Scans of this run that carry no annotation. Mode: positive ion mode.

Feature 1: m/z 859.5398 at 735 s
117.1250 38
138.0625 37
159.0047 83
227.0080 100
272.2467 43
363.0140 56
389.3265 36
403.3500 47
431.0224 72
756.7668 43
761.7744 39
845.5417 43
856.7691 63
856.8106 96

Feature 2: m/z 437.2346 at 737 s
226.9468 4
254.1235 3
300.9791 4
304.8864 3
319.1410 3
320.8542 3
338.1167 4
375.1673 5
382.8351 3
434.2091 4
434.2526 4
434.2899 6
435.2235 3
437.2372 100

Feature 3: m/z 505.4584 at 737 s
151.0970 7
173.0755 6
177.1100 7
215.1122 7
226.9557 7
256.2948 12
265.9558 10
346.2047 7
422.8608 6
437.2361 26
463.2512 6
503.2919 14
503.3635 17
505.4565 100

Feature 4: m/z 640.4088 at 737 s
105.0680 14
199.1057 16
226.9310 13
227.2017 14
265.9688 14
282.3249 14
505.4539 19
506.4547 21
569.3080 17
571.3256 21
572.4957 13
595.6107 14
637.5064 14
640.4109 100

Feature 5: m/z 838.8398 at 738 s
210.0575 13
226.9498 100
279.2070 12
294.9375 28
362.9275 46
430.9105 28
537.9165 16
566.8782 25
634.8613 15
702.8679 66
706.6243 20
770.8532 15
772.4691 14
838.8322 21

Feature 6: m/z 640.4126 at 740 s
215.0515 20
309.3236 25
310.3066 41
335.1197 20
362.9402 21
376.8161 19
381.3538 20
430.9008 19
505.4632 47
506.4599 25
570.3117 20
593.5739 23
637.3790 20
640.4078 100

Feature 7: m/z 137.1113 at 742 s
94.0644 15
106.0652 16
107.0728 11
108.0740 12
109.0839 13
120.0910 13
121.0906 100
137.1122 27

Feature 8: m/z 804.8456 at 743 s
226.9517 100
265.9593 25
294.9390 17
295.1996 12
298.9834 13
302.1959 12
362.9257 40
430.9161 37
566.8827 22
605.8995 12
702.8604 12
777.5222 15
783.7669 12
788.9109 13

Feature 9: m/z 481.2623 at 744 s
103.0420 5
175.1240 4
208.9398 4
339.7255 5
343.8797 5
441.2956 12
442.2764 5
448.2706 4
478.2830 6
478.5387 8
479.2452 6
479.5393 7
479.5722 4
481.2619 100

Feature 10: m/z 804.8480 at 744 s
158.9644 17
226.9514 100
265.9645 22
320.8752 13
362.9286 54
430.9221 48
456.0023 18
476.3176 12
498.8983 33
562.8795 12
566.8927 20
634.8760 28
802.4818 20
803.3165 13

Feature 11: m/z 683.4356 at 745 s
129.9905 5
158.9611 6
226.9522 14
265.9687 8
294.9420 15
469.9321 9
613.3405 6
648.8298 7
664.7740 6
669.0966 5
676.4528 6
680.6531 9
681.4302 6
683.4319 100

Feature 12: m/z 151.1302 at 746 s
105.0561 12
106.0640 14
107.0709 15
120.0809 25
121.0877 46
122.0841 17
134.0969 94
135.1051 100
135.1416 13
136.1085 38
137.1087 12
151.1331 38

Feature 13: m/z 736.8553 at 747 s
116.1479 10
158.9662 15
226.9514 100
227.9488 19
265.9583 24
294.9425 12
313.2140 11
362.9295 67
430.9160 75
469.9251 10
498.8990 19
566.8976 14
702.8679 11
733.8016 11

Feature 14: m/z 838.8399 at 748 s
158.9656 10
226.9523 100
227.9534 5
294.9383 11
362.9268 27
430.9128 48
431.9141 3
498.8979 24
566.8905 41
567.8907 6
634.8721 12
702.8651 31
770.8498 11
838.8425 5

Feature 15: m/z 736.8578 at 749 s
158.9645 27
226.9511 100
227.9595 9
294.9404 13
362.9292 39
430.9150 52
431.9124 6
498.9032 13
509.5964 5
566.8939 21
605.9097 6
634.8824 10
702.8622 11
715.9813 6

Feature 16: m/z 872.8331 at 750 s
158.9639 12
226.9514 100
294.9357 13
362.9258 24
430.9141 20
430.9501 14
467.5370 10
498.9065 23
566.8833 8
634.8863 8
702.8586 11
703.8536 9
770.8433 10
838.8349 12

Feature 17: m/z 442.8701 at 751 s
90.9799 9
158.9656 61
226.9530 48
238.9066 44
240.9017 19
242.9299 9
262.9063 18
298.8599 8
306.8944 100
307.8944 13
308.8901 14
374.8735 10
441.2605 18
441.2971 54

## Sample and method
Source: Cyanobacteria
Acquired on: maXis
Preparation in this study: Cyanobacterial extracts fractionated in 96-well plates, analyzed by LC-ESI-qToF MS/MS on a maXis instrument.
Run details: method: LC-ESI-qToF MS/MS, maXis
Data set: Cyanobacteria
Accession: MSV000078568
